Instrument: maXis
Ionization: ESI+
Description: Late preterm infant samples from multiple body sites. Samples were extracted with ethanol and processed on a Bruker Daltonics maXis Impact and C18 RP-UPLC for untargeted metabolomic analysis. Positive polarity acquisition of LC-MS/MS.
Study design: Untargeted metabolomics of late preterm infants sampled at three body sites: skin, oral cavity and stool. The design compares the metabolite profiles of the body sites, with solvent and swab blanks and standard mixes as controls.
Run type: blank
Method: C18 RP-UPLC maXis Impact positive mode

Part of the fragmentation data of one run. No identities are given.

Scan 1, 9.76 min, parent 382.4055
145.0447 5
340.3537 23
341.3606 12
382.4048 100

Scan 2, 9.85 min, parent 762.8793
117.0905 4
175.1395 2
184.0738 100
185.0770 8
186.0781 2
186.1243 3
273.1879 3
380.2431 4
389.2508 5
409.2648 4
438.2856 6
438.7909 4
447.2946 4
448.2977 2
467.8123 3
496.3295 3
496.8355 3
505.3373 6
525.3542 4
525.8559 4
554.3754 4
563.3708 4
583.3971 2
621.4136 5
679.4575 3
737.4857 2
738.5190 3
760.5878 9

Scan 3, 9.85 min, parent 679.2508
337.1058 62
338.1077 9
365.0720 4
365.1377 100
366.1411 27

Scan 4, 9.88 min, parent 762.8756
99.0817 4
117.0901 6
157.1028 3
175.1330 6
184.0746 100
185.0768 6
186.1255 3
233.1764 4
380.2452 4
389.2498 5
409.2708 4
409.7711 3
438.2910 4
447.2960 4
467.3142 5
496.3326 5
496.8326 4
505.3309 3
525.3555 7
554.8856 4
563.3795 4
583.8965 3
621.4182 4
679.4606 4
680.4564 3
737.5013 4
738.5137 4
760.5889 8

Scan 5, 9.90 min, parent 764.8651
99.0782 6
117.0916 9
175.1334 7
184.0748 52
186.1245 5
215.1465 6
351.2277 5
380.2442 8
389.2490 8
409.2684 8
438.2896 14
447.2955 7
467.3053 9
467.8050 6
496.3325 12
496.8291 6
505.3357 6
525.3574 9
525.8579 10
554.3705 7
563.3714 7
583.3901 5
612.4136 6
621.4207 8
679.4613 6
737.5054 10
738.5053 6
764.8629 100

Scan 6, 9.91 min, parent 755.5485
99.0805 9
108.0873 8
115.0743 9
117.0920 12
157.1236 9
175.1347 10
184.0745 100
186.1239 9
233.1739 7
244.1663 7
380.2451 7
409.2670 14
409.7697 10
438.2895 14
447.2959 13
467.3108 23
496.3287 16
496.8367 9
505.3344 16
525.3512 8
525.8523 9
554.3754 10
563.3824 8
583.3893 8
612.4067 9
621.4160 9
679.4567 10
737.5151 9

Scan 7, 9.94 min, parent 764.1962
115.0747 5
117.0934 7
157.1030 5
157.1227 6
175.1328 9
184.0739 74
185.0792 8
313.2020 7
371.2473 7
380.2434 11
409.2665 11
438.2888 7
447.2992 11
467.3060 14
467.8078 7
496.3337 7
505.3318 9
525.3486 12
525.8489 6
554.3766 7
554.8834 5
563.3777 8
583.3898 7
621.4175 14
679.4582 6
737.5004 9
761.5903 8
764.1946 100

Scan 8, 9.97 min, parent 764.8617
115.0747 6
117.0916 6
157.1056 5
157.1235 7
175.1324 7
184.0739 26
185.0774 5
186.1246 6
380.2456 8
389.2557 9
409.2703 6
409.7705 7
438.2916 13
438.7889 10
447.2903 13
467.3069 14
496.3318 11
496.8336 6
505.3406 12
525.3569 8
554.3748 6
563.3770 5
583.3878 5
583.8954 6
621.4163 6
679.4631 9
737.5005 12
764.8646 100

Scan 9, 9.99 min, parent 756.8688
99.0799 14
117.0918 23
157.1048 10
157.1208 14
175.1350 33
184.0743 100
186.1259 17
233.1792 16
313.2023 11
380.2480 16
389.2571 16
409.2683 22
438.2896 27
438.7935 13
447.2947 25
467.3062 10
467.8194 9
496.3303 21
496.8290 11
505.3374 16
525.3489 14
525.8541 13
554.3738 10
563.3762 15
583.3958 11
621.4207 15
679.4553 15
737.4977 10

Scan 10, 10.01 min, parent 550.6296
547.3804 6
550.6279 100

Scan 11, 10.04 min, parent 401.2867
105.0340 7
116.9719 7
133.9761 5
135.9718 6
149.9862 5
373.9663 5
399.3126 20
401.2876 100

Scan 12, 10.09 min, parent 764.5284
117.0916 7
157.1036 5
175.1323 6
184.0756 11
215.1485 3
233.1806 4
351.2266 4
380.2509 5
389.2518 4
409.2653 8
409.7696 3
438.2882 9
438.7833 5
447.2944 7
467.3094 11
467.8117 4
496.3310 9
505.3390 7
525.3526 8
525.8515 4
554.3730 4
563.3806 5
583.3937 5
612.4115 3
621.4193 6
679.4626 6
737.5013 8
764.5280 100

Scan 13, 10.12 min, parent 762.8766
99.0819 43
117.0911 57
157.1216 32
175.1342 36
184.0739 100
186.1259 34
233.1729 26
273.1892 26
313.2003 32
322.2066 27
380.2451 41
389.2544 50
409.2668 62
438.2888 61
438.7908 39
447.2930 45
467.3112 52
467.8143 37
496.3357 71
496.8369 43
505.3289 45
525.3479 38
554.3678 33
563.3812 35
621.4260 29
641.4352 26
679.4577 48
737.4967 60

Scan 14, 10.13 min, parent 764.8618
99.0802 6
117.0927 7
157.1068 5
157.1218 6
175.1344 6
184.0743 9
233.1771 5
273.1882 5
380.2497 6
389.2509 9
409.2678 15
438.2887 13
438.7928 6
447.2931 12
467.3076 14
496.3302 10
496.8326 8
505.3351 6
525.3525 15
525.8547 6
554.3744 9
554.8719 5
563.3760 7
583.3929 5
621.4193 8
679.4619 8
737.5028 8
764.8629 100

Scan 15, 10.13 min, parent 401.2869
399.3105 22
401.2876 100

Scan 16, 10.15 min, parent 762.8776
117.0916 38
175.1338 52
184.0749 100
215.1460 23
233.1745 31
331.2146 20
351.2267 21
380.2471 48
389.2486 32
409.2664 61
409.7690 28
438.2888 49
438.7879 37
447.2943 41
467.3105 61
467.8095 32
496.3314 45
496.8328 29
505.3343 40
525.3506 45
554.3702 43
563.3768 49
583.3890 28
583.8950 26
612.4196 29
621.4161 38
679.4639 38
737.5037 41

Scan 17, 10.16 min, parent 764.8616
99.0818 5
117.0915 8
175.1337 8
184.0743 8
186.1245 8
313.2015 5
351.2243 7
371.2419 5
380.2448 9
389.2498 6
409.2684 13
438.2895 19
438.7912 7
447.2903 10
467.3106 15
467.8133 8
496.3333 10
505.3351 8
525.3542 9
554.3740 10
554.8759 7
563.3768 7
583.3967 5
621.4177 6
679.4601 8
737.4921 8
738.5046 6
764.8650 100

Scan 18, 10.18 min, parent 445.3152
149.0258 9
389.1727 4
443.3355 17
445.3133 100

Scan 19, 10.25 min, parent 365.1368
130.9985 4
365.1362 100

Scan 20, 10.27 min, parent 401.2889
115.9643 8
116.9724 7
117.9579 5
133.9736 7
282.2811 5
373.9738 5
399.3060 29
401.2881 100

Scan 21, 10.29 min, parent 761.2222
99.0810 40
117.0909 100
157.1235 40
175.1342 56
184.0756 78
186.1261 42
233.1752 47
380.2438 56
389.2526 76
409.2711 72
409.7683 39
438.2874 65
438.7937 63
447.2928 75
467.3074 88
467.8128 42
496.3336 80
496.8362 43
505.3378 51
525.3487 68
525.8539 46
526.3545 32
554.3758 51
563.3698 36
583.3925 51
621.4151 43
679.4615 57
737.5040 65

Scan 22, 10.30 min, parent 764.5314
99.0797 4
117.0904 10
157.1035 4
175.1334 8
186.1265 4
215.1468 5
351.2278 4
380.2461 6
389.2514 9
409.2701 11
409.7756 5
438.2883 9
438.7904 4
447.2940 8
448.2994 4
467.3077 9
467.8101 4
496.3313 10
496.8349 7
505.3394 7
525.3488 6
554.3712 4
563.3766 9
583.8957 5
621.4203 6
679.4567 6
737.5010 7
764.5277 100

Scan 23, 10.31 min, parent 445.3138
443.3340 19
445.3149 100

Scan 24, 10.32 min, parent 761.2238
99.0796 40
117.0919 100
157.1055 48
175.1330 80
184.0746 93
186.1232 46
233.1768 62
380.2476 89
380.7507 43
389.2518 89
409.2665 67
409.7666 46
438.2923 79
438.7941 69
447.2943 90
467.3115 93
467.8085 46
496.3274 89
496.8318 59
505.3356 76
525.3553 69
525.8541 59
554.3734 45
563.3816 60
583.3960 52
621.4178 74
679.4658 48
737.5029 85

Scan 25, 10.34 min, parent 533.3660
226.8952 7
282.2773 15
299.3114 5
307.8037 6
309.8153 12
318.7925 8
334.8098 12
336.8028 49
337.8033 7
343.8225 13
354.8141 30
363.7883 16
379.8052 15
381.8008 54
399.8115 8
408.7892 14
415.8058 15
424.8013 9
426.7982 54
427.7982 5
444.8070 29
453.7909 5
471.7938 17
487.8080 9
489.8073 27
507.8129 6
531.3878 13
533.3666 100

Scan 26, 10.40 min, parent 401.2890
95.0858 5
115.9654 13
133.9734 10
163.0770 5
247.9364 5
393.9837 5
399.3110 22
401.2892 100

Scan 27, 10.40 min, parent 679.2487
337.1056 51
338.1104 10
365.1367 100
366.1393 21
367.1440 3
663.4489 3
677.4891 4

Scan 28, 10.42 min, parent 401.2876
115.9638 5
116.9707 5
117.9606 7
133.9753 8
163.0768 4
399.2713 5
399.3098 22
401.2893 100

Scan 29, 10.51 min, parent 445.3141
225.0450 5
265.0038 4
443.3358 26
445.3144 100

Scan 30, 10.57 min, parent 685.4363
115.9652 3
685.4387 100

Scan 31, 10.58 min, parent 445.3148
89.0628 3
352.6840 6
353.1861 7
353.6812 7
354.1830 4
389.1712 4
443.3295 11
445.3145 100

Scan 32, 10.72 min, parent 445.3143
115.9657 3
333.1107 3
352.6804 3
443.3348 19
445.3146 100

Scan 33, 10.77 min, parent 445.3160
259.0377 4
443.3346 16
445.3135 100

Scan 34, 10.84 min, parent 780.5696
87.0431 32
99.0811 41
108.0860 43
117.0914 66
157.1231 45
175.1338 60
186.1235 66
233.1775 46
389.2541 42
409.2661 72
409.7708 53
438.2888 100
438.7931 39
447.2952 34
467.3118 70
467.8120 44
496.3301 55
496.8320 40
505.3345 34
525.3511 63
525.8651 42
554.8739 39
563.3790 51
583.3939 34
612.9123 39
621.4184 45
679.4604 68
737.4946 70

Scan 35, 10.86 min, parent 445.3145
117.9603 5
133.9755 4
315.1001 5
353.6813 5
354.1647 4
389.1721 6
443.3359 19
445.3152 100

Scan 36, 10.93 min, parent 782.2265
87.0444 28
99.0808 34
115.0763 36
117.0908 82
157.1233 38
175.1325 100
186.1272 41
233.1765 65
313.2002 37
389.2540 41
409.2672 62
438.2860 70
447.2922 69
467.3102 73
467.8110 49
496.3325 66
496.8333 50
505.3363 37
525.3541 36
525.8541 30
554.3762 50
554.8734 34
563.3738 50
583.3984 35
612.4146 29
621.4191 50
679.4581 59
737.4996 37

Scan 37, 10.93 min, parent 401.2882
115.9627 16
116.9709 4
117.9592 13
133.9741 13
399.3076 12
401.2883 100

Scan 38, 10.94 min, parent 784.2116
99.0829 8
117.0917 16
175.1336 15
186.1232 8
233.1758 9
273.1862 8
351.2237 9
371.2400 10
380.2486 18
389.2516 12
409.2699 25
438.2881 18
447.2931 14
467.3107 20
467.8078 10
496.3299 17
496.8360 8
505.3348 13
525.3533 17
525.8538 9
554.3707 10
563.3756 14
583.3926 9
612.4178 11
621.4246 15
679.4584 13
737.5025 13
784.2113 100

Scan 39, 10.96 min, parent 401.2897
115.9646 13
116.9719 5
117.9587 10
133.9742 14
151.9845 5
373.9730 6
399.3086 27
401.2883 100

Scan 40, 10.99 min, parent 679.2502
115.9664 8
337.1066 57
338.1091 15
365.1362 100
366.1387 24

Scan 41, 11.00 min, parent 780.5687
99.0793 44
115.0746 40
117.0903 82
175.1327 67
186.1258 61
233.1745 34
244.1680 38
371.2443 42
380.2458 52
389.2551 52
409.2707 75
409.7697 55
438.2868 100
438.7886 77
447.2940 65
467.3077 81
467.8056 49
496.3292 71
496.8307 45
505.3370 48
525.3575 59
525.8580 50
554.3726 62
563.3745 52
621.4157 78
679.4609 50
737.4994 35
738.5082 38

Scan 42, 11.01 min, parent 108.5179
57.9360 77
88.0070 36
92.9469 32
97.0092 100
101.9478 63
102.9568 37

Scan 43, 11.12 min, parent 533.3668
115.9629 10
226.8930 12
280.8689 11
282.2797 28
299.3073 13
309.8159 20
318.7934 30
336.8040 76
337.8068 9
343.8232 17
352.8122 9
354.8148 46
363.7903 24
379.8081 17
381.8003 95
382.8033 9
397.7951 12
399.8084 15
408.7876 22
415.8076 23
424.8023 22
426.8003 86
444.8081 34
471.7953 24
487.8120 9
489.8096 33
531.3870 13
533.3667 100

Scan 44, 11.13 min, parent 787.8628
115.0785 4
117.0899 4
175.0680 4
184.0700 5
203.0933 7
232.1164 5
233.1752 4
307.1128 5
365.1440 8
481.2256 5
737.5034 5
783.5328 6
783.8751 40
784.2101 100
784.3873 4
784.5472 77
784.8798 38
785.2084 7
787.8609 7

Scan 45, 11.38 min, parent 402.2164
115.9632 17
116.9714 12
117.9589 7
118.9670 8
133.9758 20
147.1178 16
191.1450 26
208.0402 11
246.0897 7
248.0719 27
250.0671 20
262.0480 7
264.1033 46
266.1038 8
271.1092 16
291.0720 7
325.1495 12
326.1494 11
328.0410 8
344.6573 15
345.1658 8
345.6618 7
352.6809 100
353.1818 54
353.6794 46
354.1799 29
354.6772 10
399.3071 15

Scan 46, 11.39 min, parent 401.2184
115.9647 33
116.9728 12
117.9601 9
118.9662 6
133.9749 19
135.9713 8
147.1166 30
191.1431 18
246.0927 13
248.0705 32
250.0681 12
251.0732 9
262.0485 8
264.1023 43
266.0996 15
271.1100 16
278.0837 7
280.0779 7
325.1491 16
328.0362 12
344.6707 9
352.6824 100
353.1821 55
353.6786 52
354.1781 28
354.6776 8
399.2624 7
399.3144 22

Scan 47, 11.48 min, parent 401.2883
115.9641 16
116.9719 10
117.9612 4
118.9686 4
133.9746 11
149.0592 4
149.9898 6
151.9815 4
352.6811 4
399.3148 30
401.2869 100

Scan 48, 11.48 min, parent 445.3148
133.9733 4
163.0753 4
352.6738 7
353.6804 8
389.1737 4
443.2982 3
443.3383 15
445.3153 100

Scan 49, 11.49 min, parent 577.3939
115.9644 6
133.9731 5
223.0623 4
575.4170 6
577.3939 100

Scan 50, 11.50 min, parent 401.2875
115.9643 15
116.9734 9
117.9596 12
133.9741 15
135.9693 7
352.6749 5
399.3102 31
401.2878 100

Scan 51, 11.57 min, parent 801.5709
99.0816 70
115.0745 36
117.0907 93
175.1353 66
186.1252 75
215.1458 59
371.2458 56
380.2475 62
409.2665 92
438.2880 75
438.7804 56
447.3000 38
467.3110 94
467.8122 51
495.3216 58
496.3321 82
505.3372 62
525.3509 70
554.3749 41
554.8740 57
563.3749 38
612.4129 41
621.4186 60
641.4393 41
679.4563 60
737.5025 100
795.5552 69
796.5475 51
